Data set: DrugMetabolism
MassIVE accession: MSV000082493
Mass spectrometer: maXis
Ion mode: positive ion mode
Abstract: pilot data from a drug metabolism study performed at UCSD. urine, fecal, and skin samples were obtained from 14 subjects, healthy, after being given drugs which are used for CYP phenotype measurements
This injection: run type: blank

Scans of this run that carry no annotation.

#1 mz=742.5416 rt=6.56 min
(87.041, 21)
(99.077, 89)
(108.082, 37)
(115.072, 52)
(117.088, 91)
(133.085, 18)
(137.103, 54)
(157.119, 33)
(166.126, 32)
(173.109, 32)
(175.130, 100)
(176.131, 32)
(204.158, 21)
(224.182, 18)
(233.176, 82)
(262.193, 18)
(273.184, 17)
(291.217, 23)
(305.879, 18)
(337.098, 18)
(541.395, 53)
(739.518, 29)

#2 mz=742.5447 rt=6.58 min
(87.040, 16)
(99.076, 34)
(108.082, 69)
(115.075, 18)
(117.087, 81)
(137.105, 31)
(157.120, 24)
(158.124, 13)
(166.126, 17)
(175.133, 100)
(186.129, 11)
(195.145, 31)
(215.161, 15)
(233.172, 97)
(253.197, 12)
(291.212, 11)
(337.104, 12)
(425.318, 11)
(433.299, 13)
(465.356, 10)
(483.364, 14)
(583.882, 10)

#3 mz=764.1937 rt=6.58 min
(117.088, 41)
(166.127, 11)
(204.153, 10)
(206.114, 10)
(224.165, 14)
(232.110, 19)
(233.176, 14)
(261.128, 10)
(267.183, 13)
(285.850, 10)
(295.193, 10)
(335.177, 11)
(337.105, 19)
(421.232, 10)
(441.795, 14)
(445.253, 12)
(467.295, 11)
(496.842, 10)
(685.577, 10)
(746.225, 11)
(762.535, 23)
(764.190, 100)

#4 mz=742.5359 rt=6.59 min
(87.041, 20)
(99.078, 19)
(101.090, 17)
(108.083, 24)
(115.072, 32)
(117.089, 98)
(135.098, 11)
(137.105, 27)
(157.118, 15)
(173.115, 9)
(175.130, 100)
(195.146, 15)
(204.157, 37)
(233.173, 57)
(234.179, 9)
(273.187, 10)
(291.217, 15)
(331.208, 12)
(349.266, 10)
(407.296, 19)
(483.343, 10)
(739.526, 9)

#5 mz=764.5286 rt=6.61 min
(99.080, 36)
(101.095, 52)
(117.088, 79)
(137.104, 52)
(175.132, 93)
(186.117, 46)
(204.155, 56)
(215.146, 60)
(228.110, 37)
(233.172, 91)
(261.134, 73)
(263.122, 40)
(291.144, 48)
(337.102, 48)
(338.109, 37)
(380.750, 38)
(389.249, 45)
(421.228, 39)
(480.557, 52)
(756.828, 39)
(762.541, 100)
(762.887, 63)

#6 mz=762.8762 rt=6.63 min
(87.037, 74)
(99.077, 79)
(203.087, 89)
(233.175, 93)
(247.841, 60)
(261.127, 67)
(286.858, 74)
(291.222, 77)
(309.278, 67)
(310.284, 98)
(337.082, 79)
(337.108, 75)
(393.341, 65)
(401.261, 54)
(421.236, 100)
(445.226, 65)
(553.359, 68)
(554.883, 60)
(555.863, 58)
(611.937, 56)
(655.347, 81)
(762.877, 61)

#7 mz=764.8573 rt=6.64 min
(115.075, 12)
(117.090, 7)
(137.101, 11)
(175.131, 13)
(213.784, 8)
(302.203, 11)
(309.286, 10)
(379.246, 7)
(418.803, 7)
(421.221, 7)
(425.296, 7)
(426.319, 7)
(435.309, 7)
(502.806, 7)
(505.327, 10)
(525.853, 10)
(563.376, 7)
(656.771, 7)
(706.483, 7)
(738.492, 9)
(762.870, 16)
(764.861, 100)

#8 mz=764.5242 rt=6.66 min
(117.088, 8)
(117.951, 4)
(135.105, 5)
(173.118, 10)
(175.108, 5)
(175.131, 23)
(203.091, 4)
(233.172, 5)
(235.163, 4)
(267.163, 5)
(307.953, 4)
(349.261, 5)
(438.787, 4)
(465.323, 4)
(505.338, 5)
(589.409, 4)
(621.415, 4)
(680.467, 5)
(706.366, 5)
(744.006, 4)
(762.885, 11)
(764.525, 100)

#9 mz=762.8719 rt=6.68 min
(99.078, 34)
(115.074, 69)
(117.087, 100)
(155.077, 27)
(157.116, 28)
(175.130, 87)
(194.106, 35)
(233.173, 45)
(261.858, 33)
(305.873, 54)
(309.177, 27)
(309.280, 83)
(310.192, 36)
(380.270, 30)
(386.242, 28)
(438.289, 49)
(445.232, 83)
(583.388, 34)
(612.910, 40)
(739.322, 29)
(759.507, 36)
(762.871, 81)

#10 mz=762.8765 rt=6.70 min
(99.076, 34)
(117.089, 29)
(137.106, 25)
(161.069, 26)
(175.132, 100)
(233.134, 28)
(244.163, 29)
(272.167, 27)
(313.194, 34)
(337.107, 26)
(387.263, 23)
(408.767, 33)
(409.790, 22)
(415.244, 44)
(438.802, 41)
(445.236, 40)
(484.354, 31)
(496.837, 40)
(505.337, 25)
(642.451, 30)
(677.937, 24)
(744.829, 26)

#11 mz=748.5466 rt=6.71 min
(87.040, 33)
(99.076, 21)
(108.082, 21)
(117.088, 98)
(137.102, 40)
(157.119, 20)
(166.127, 42)
(173.113, 28)
(175.130, 100)
(195.804, 47)
(215.148, 31)
(233.175, 77)
(244.163, 22)
(273.184, 49)
(291.220, 21)
(389.251, 27)
(505.340, 32)
(621.414, 24)
(744.833, 22)
(745.192, 72)
(745.856, 23)
(746.178, 28)

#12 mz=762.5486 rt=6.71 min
(99.075, 85)
(100.079, 54)
(117.089, 100)
(186.129, 36)
(209.085, 42)
(233.176, 93)
(248.168, 38)
(253.137, 36)
(271.203, 42)
(309.280, 47)
(325.225, 45)
(337.097, 48)
(338.106, 45)
(393.217, 38)
(421.231, 37)
(429.284, 47)
(439.303, 38)
(445.245, 62)
(447.286, 53)
(467.007, 43)
(532.832, 37)
(759.418, 64)

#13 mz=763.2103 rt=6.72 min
(87.040, 53)
(101.091, 40)
(108.081, 89)
(115.072, 51)
(117.090, 63)
(137.104, 42)
(175.132, 85)
(176.132, 47)
(186.121, 46)
(204.150, 57)
(206.134, 39)
(251.816, 63)
(262.198, 47)
(291.178, 44)
(291.217, 59)
(337.102, 45)
(438.289, 39)
(446.264, 41)
(496.329, 46)
(525.344, 52)
(618.388, 39)
(763.211, 100)

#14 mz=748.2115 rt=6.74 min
(87.039, 26)
(99.077, 22)
(101.092, 26)
(108.080, 45)
(115.071, 35)
(117.087, 100)
(137.104, 52)
(157.121, 21)
(166.124, 52)
(175.131, 83)
(186.123, 46)
(195.150, 29)
(215.147, 73)
(224.166, 25)
(233.177, 52)
(235.160, 28)
(244.166, 24)
(273.198, 20)
(291.216, 23)
(302.214, 24)
(563.372, 19)
(679.451, 23)

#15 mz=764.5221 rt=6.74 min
(87.041, 6)
(99.075, 13)
(115.072, 6)
(117.089, 18)
(150.049, 5)
(175.132, 15)
(185.132, 5)
(186.126, 5)
(195.146, 8)
(231.172, 5)
(244.167, 6)
(261.143, 8)
(262.195, 5)
(290.155, 6)
(329.199, 5)
(421.233, 5)
(438.797, 9)
(496.339, 5)
(505.330, 5)
(762.548, 5)
(762.872, 13)
(764.528, 100)

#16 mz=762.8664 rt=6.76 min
(87.038, 27)
(99.076, 26)
(117.089, 100)
(137.104, 48)
(157.120, 48)
(175.084, 22)
(175.136, 54)
(204.157, 34)
(233.176, 35)
(271.188, 27)
(302.208, 44)
(344.895, 28)
(358.203, 31)
(406.927, 22)
(409.264, 45)
(409.757, 25)
(438.290, 40)
(467.307, 38)
(496.325, 50)
(554.365, 26)
(554.860, 39)
(761.135, 28)

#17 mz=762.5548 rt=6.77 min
(87.041, 50)
(99.077, 97)
(101.093, 76)
(117.086, 98)
(157.120, 100)
(166.130, 48)
(175.132, 45)
(186.120, 50)
(204.142, 39)
(213.786, 36)
(233.176, 96)
(273.191, 44)
(310.199, 37)
(372.255, 48)
(385.216, 46)
(409.264, 61)
(445.222, 50)
(483.362, 39)
(495.321, 57)
(525.364, 41)
(530.318, 37)
(743.064, 52)

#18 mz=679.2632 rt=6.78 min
(337.106, 37)
(338.109, 11)
(365.137, 100)
(366.139, 31)
(367.143, 4)

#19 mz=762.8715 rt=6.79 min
(108.080, 75)
(117.087, 81)
(117.957, 54)
(175.131, 100)
(195.147, 55)
(213.115, 63)
(232.110, 63)
(233.175, 75)
(267.178, 68)
(291.222, 49)
(413.737, 52)
(414.733, 50)
(421.230, 82)
(525.853, 43)
(561.359, 42)
(611.421, 55)
(647.995, 46)
(654.166, 43)
(757.189, 61)
(757.526, 51)
(759.671, 44)
(762.865, 44)

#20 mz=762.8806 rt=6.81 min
(108.081, 37)
(117.089, 100)
(137.103, 33)
(157.098, 24)
(157.122, 42)
(166.129, 60)
(175.141, 25)
(229.005, 25)
(233.177, 50)
(252.146, 31)
(291.216, 31)
(337.093, 27)
(370.246, 34)
(409.267, 33)
(415.242, 41)
(438.286, 28)
(438.792, 27)
(445.243, 43)
(467.306, 25)
(467.806, 30)
(496.332, 26)
(762.877, 97)

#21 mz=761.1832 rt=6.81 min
(87.042, 26)
(99.075, 54)
(117.092, 39)
(157.120, 42)
(175.129, 79)
(186.121, 27)
(213.118, 29)
(228.818, 32)
(306.203, 26)
(380.247, 33)
(409.270, 49)
(438.282, 100)
(438.793, 37)
(447.293, 25)
(466.306, 26)
(467.308, 59)
(467.811, 45)
(496.325, 49)
(496.835, 25)
(525.345, 25)
(525.862, 26)
(554.373, 24)

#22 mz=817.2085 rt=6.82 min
(117.088, 21)
(157.110, 10)
(175.136, 10)
(221.085, 7)
(233.177, 7)
(239.093, 11)
(285.009, 8)
(299.058, 32)
(300.066, 22)
(355.071, 100)
(356.071, 32)
(357.069, 15)
(359.025, 19)
(360.040, 8)
(361.032, 8)
(374.081, 9)
(415.032, 8)
(505.100, 8)
(505.324, 7)
(764.170, 12)
(764.533, 17)
(764.860, 15)

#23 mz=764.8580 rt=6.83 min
(87.037, 6)
(99.076, 8)
(108.085, 10)
(117.087, 8)
(137.104, 4)
(175.132, 16)
(194.106, 5)
(233.114, 4)
(233.172, 13)
(261.131, 9)
(267.173, 5)
(371.241, 8)
(409.270, 5)
(438.290, 7)
(496.325, 7)
(563.379, 7)
(603.414, 5)
(737.512, 5)
(762.534, 7)
(762.855, 8)
(763.197, 8)
(764.859, 100)

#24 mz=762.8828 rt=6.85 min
(81.024, 40)
(87.037, 37)
(99.078, 86)
(117.087, 69)
(157.121, 36)
(175.132, 76)
(176.135, 42)
(186.123, 55)
(203.092, 56)
(213.122, 42)
(233.180, 100)
(244.166, 43)
(273.189, 35)
(291.216, 46)
(357.202, 35)
(371.240, 37)
(380.754, 33)
(438.288, 39)
(445.237, 54)
(467.814, 33)
(496.831, 48)
(679.451, 37)

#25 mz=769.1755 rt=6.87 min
(87.040, 13)
(99.075, 17)
(115.070, 11)
(117.087, 19)
(137.106, 13)
(157.120, 16)
(175.131, 17)
(207.017, 12)
(233.170, 11)
(244.165, 14)
(291.218, 12)
(505.327, 18)
(621.451, 14)
(737.498, 17)
(738.544, 13)
(764.856, 19)
(765.194, 100)
(765.279, 12)
(765.525, 54)
(765.864, 40)
(766.217, 12)
(769.175, 17)

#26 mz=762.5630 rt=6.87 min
(87.041, 44)
(118.093, 40)
(157.119, 54)
(174.072, 82)
(175.130, 100)
(215.146, 68)
(251.812, 49)
(262.192, 76)
(272.164, 55)
(290.159, 46)
(306.205, 40)
(364.262, 62)
(385.223, 45)
(438.793, 54)
(445.229, 47)
(467.307, 88)
(525.355, 68)
(554.363, 44)
(559.348, 43)
(612.926, 43)
(619.391, 43)
(737.506, 46)

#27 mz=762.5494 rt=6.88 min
(87.038, 22)
(99.077, 27)
(115.071, 24)
(117.088, 100)
(137.105, 24)
(175.129, 42)
(233.168, 46)
(251.816, 25)
(261.136, 25)
(262.193, 35)
(271.161, 24)
(273.186, 45)
(291.152, 33)
(291.228, 30)
(349.214, 27)
(357.203, 22)
(409.272, 28)
(421.227, 24)
(429.296, 22)
(737.504, 35)
(760.501, 25)
(760.901, 24)

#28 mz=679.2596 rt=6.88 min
(337.106, 46)
(338.108, 9)
(365.137, 100)
(366.138, 25)
(367.135, 2)
(677.444, 2)

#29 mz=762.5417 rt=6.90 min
(108.081, 55)
(117.086, 66)
(155.079, 30)
(157.102, 27)
(166.125, 30)
(175.129, 59)
(186.122, 24)
(213.120, 23)
(232.110, 27)
(233.175, 100)
(251.813, 25)
(273.183, 44)
(290.154, 29)
(290.846, 23)
(325.223, 52)
(344.907, 29)
(381.930, 23)
(407.298, 34)
(409.274, 22)
(525.850, 26)
(679.456, 27)
(762.532, 46)

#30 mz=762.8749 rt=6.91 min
(87.039, 58)
(108.081, 51)
(115.072, 62)
(117.089, 57)
(157.121, 60)
(175.132, 78)
(186.118, 51)
(213.117, 48)
(233.177, 100)
(300.157, 38)
(344.900, 32)
(409.276, 36)
(445.232, 42)
(464.798, 31)
(467.311, 33)
(472.281, 31)
(473.285, 62)
(496.322, 71)
(560.844, 32)
(737.506, 32)
(760.678, 34)
(762.864, 66)

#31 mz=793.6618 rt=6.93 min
(115.071, 46)
(251.039, 43)
(253.108, 34)
(311.955, 31)
(323.169, 31)
(344.897, 40)
(350.217, 35)
(380.742, 35)
(406.233, 31)
(416.236, 30)
(437.261, 47)
(438.287, 100)
(505.337, 35)
(600.255, 35)
(634.412, 31)
(698.503, 39)
(730.016, 36)
(764.675, 31)
(764.857, 33)
(765.533, 31)
(777.141, 33)
(790.575, 66)

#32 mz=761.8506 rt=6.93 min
(99.076, 100)
(115.072, 26)
(117.088, 50)
(157.119, 21)
(166.125, 37)
(175.132, 43)
(232.113, 20)
(233.172, 63)
(291.218, 32)
(357.202, 25)
(380.747, 24)
(438.293, 21)
(438.770, 25)
(445.237, 27)
(446.239, 20)
(467.309, 24)
(468.315, 26)
(496.338, 19)
(554.861, 21)
(621.414, 25)
(737.485, 27)
(743.670, 21)

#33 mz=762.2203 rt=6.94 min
(99.078, 37)
(101.093, 36)
(115.073, 27)
(117.088, 81)
(137.104, 29)
(157.117, 47)
(175.132, 66)
(183.072, 26)
(186.122, 31)
(213.120, 29)
(233.175, 100)
(273.185, 52)
(290.152, 43)
(291.215, 31)
(313.201, 24)
(380.750, 22)
(438.292, 55)
(438.792, 31)
(467.815, 29)
(505.355, 23)
(571.231, 24)
(590.363, 29)

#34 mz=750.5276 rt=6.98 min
(99.078, 23)
(108.082, 58)
(115.073, 57)
(117.085, 44)
(137.104, 54)
(157.119, 37)
(166.126, 64)
(175.132, 100)
(177.115, 22)
(195.147, 36)
(195.801, 33)
(215.145, 45)
(233.173, 64)
(253.188, 28)
(279.196, 27)
(302.206, 29)
(389.249, 22)
(447.291, 38)
(505.336, 38)
(563.372, 33)
(621.419, 25)
(737.497, 27)

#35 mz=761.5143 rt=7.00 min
(99.074, 76)
(108.083, 51)
(115.071, 41)
(117.089, 97)
(175.131, 75)
(233.178, 61)
(248.160, 48)
(273.188, 52)
(306.203, 39)
(380.242, 76)
(380.742, 48)
(383.942, 48)
(389.251, 52)
(409.768, 70)
(438.292, 100)
(438.794, 46)
(467.307, 43)
(496.837, 41)
(497.331, 53)
(525.346, 68)
(583.890, 39)
(642.436, 51)

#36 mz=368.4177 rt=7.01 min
(95.079, 4)
(110.067, 4)
(125.027, 4)
(135.096, 4)
(161.130, 5)
(172.983, 4)
(176.039, 5)
(181.039, 4)
(190.101, 6)
(204.997, 4)
(211.092, 4)
(237.053, 6)
(237.123, 5)
(273.266, 4)
(311.148, 4)
(328.158, 4)
(340.296, 4)
(349.288, 4)
(365.136, 4)
(366.084, 4)
(366.139, 100)
(366.419, 6)

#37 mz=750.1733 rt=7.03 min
(99.076, 35)
(101.092, 51)
(108.083, 69)
(115.072, 42)
(117.087, 100)
(137.105, 52)
(157.122, 27)
(166.125, 85)
(175.129, 60)
(186.124, 33)
(195.145, 48)
(196.141, 27)
(215.147, 77)
(233.175, 91)
(235.165, 30)
(244.163, 29)
(291.218, 41)
(302.207, 31)
(447.298, 36)
(505.338, 31)
(621.410, 33)
(679.469, 49)

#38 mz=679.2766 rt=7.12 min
(337.105, 49)
(338.105, 12)
(365.137, 100)
(366.140, 23)
(367.145, 3)

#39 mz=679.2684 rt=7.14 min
(337.104, 43)
(338.107, 7)
(365.136, 100)
(366.139, 24)
(367.141, 5)

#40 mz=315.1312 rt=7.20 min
(105.029, 14)
(115.961, 4)
(149.056, 100)
(171.989, 5)
(183.140, 5)
(189.121, 4)
(203.084, 5)
(213.012, 5)
(215.110, 6)
(218.010, 5)
(222.119, 5)
(227.064, 5)
(231.034, 5)
(237.222, 5)
(244.904, 4)
(247.020, 4)
(251.861, 4)
(255.136, 4)
(274.878, 5)
(290.904, 4)
(313.168, 5)
(313.270, 4)

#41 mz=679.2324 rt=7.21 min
(337.106, 46)
(338.109, 14)
(365.137, 100)
(366.139, 17)
(367.139, 3)
(663.448, 2)

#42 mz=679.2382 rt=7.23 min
(337.105, 48)
(338.106, 12)
(339.112, 3)
(365.136, 100)
(366.139, 28)
(367.147, 4)

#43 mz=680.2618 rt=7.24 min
(337.060, 2)
(337.104, 51)
(338.108, 6)
(339.100, 2)
(365.136, 100)
(366.140, 22)
(367.141, 4)

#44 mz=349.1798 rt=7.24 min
(101.056, 4)
(105.029, 4)
(109.095, 5)
(128.986, 4)
(137.045, 4)
(179.971, 3)
(187.084, 5)
(235.053, 6)
(253.160, 4)
(283.056, 6)
(285.981, 4)
(291.233, 4)
(292.125, 4)
(303.201, 5)
(307.700, 6)
(333.327, 4)
(334.160, 3)
(335.106, 4)
(343.996, 4)
(347.163, 11)
(347.273, 5)
(349.181, 100)

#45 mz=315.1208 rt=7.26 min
(90.942, 4)
(105.031, 16)
(115.959, 4)
(142.998, 7)
(147.111, 4)
(149.058, 100)
(150.059, 12)
(167.125, 5)
(171.105, 4)
(217.116, 5)
(230.097, 6)
(233.976, 4)
(241.192, 5)
(242.016, 4)
(269.873, 6)
(277.022, 4)
(292.929, 5)
(299.101, 5)
(308.892, 7)
(313.198, 5)
(313.235, 4)
(313.358, 5)

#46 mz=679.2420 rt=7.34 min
(227.010, 3)
(337.105, 50)
(338.079, 2)
(338.107, 14)
(365.079, 2)
(365.137, 100)
(366.141, 25)
(367.148, 3)

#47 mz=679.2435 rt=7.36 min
(337.107, 48)
(338.108, 7)
(339.108, 2)
(365.138, 100)
(366.139, 39)
(367.142, 4)
(677.451, 2)

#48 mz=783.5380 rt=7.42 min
(79.059, 7)
(97.053, 9)
(99.078, 16)
(115.067, 7)
(117.088, 23)
(174.069, 6)
(175.135, 27)
(217.105, 10)
(234.180, 6)
(248.164, 6)
(261.147, 12)
(262.194, 12)
(305.085, 7)
(305.140, 6)
(325.219, 7)
(337.109, 7)
(365.137, 11)
(487.311, 6)
(560.928, 7)
(563.377, 7)
(609.941, 8)
(783.537, 100)

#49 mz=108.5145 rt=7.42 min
(87.000, 100)

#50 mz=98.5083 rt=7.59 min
(86.003, 13)
(87.000, 69)
(89.931, 7)
(90.941, 22)
(96.005, 100)

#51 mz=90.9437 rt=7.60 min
(76.511, 8)
(84.497, 21)
(85.513, 13)
(87.000, 100)
(87.499, 16)
(88.006, 12)
(88.523, 10)
(88.999, 12)

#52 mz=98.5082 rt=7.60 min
(77.994, 19)
(87.001, 100)
(87.038, 9)
(90.944, 9)
(95.935, 5)
(95.962, 8)
(96.005, 60)
(96.053, 4)
(96.080, 6)
(97.005, 7)

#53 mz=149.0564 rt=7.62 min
(90.906, 4)
(105.030, 26)
(106.026, 4)
(107.960, 6)
(116.972, 6)
(118.971, 4)
(121.910, 6)
(121.954, 6)
(122.963, 5)
(128.052, 4)
(130.020, 6)
(131.991, 6)
(134.067, 6)
(149.057, 100)
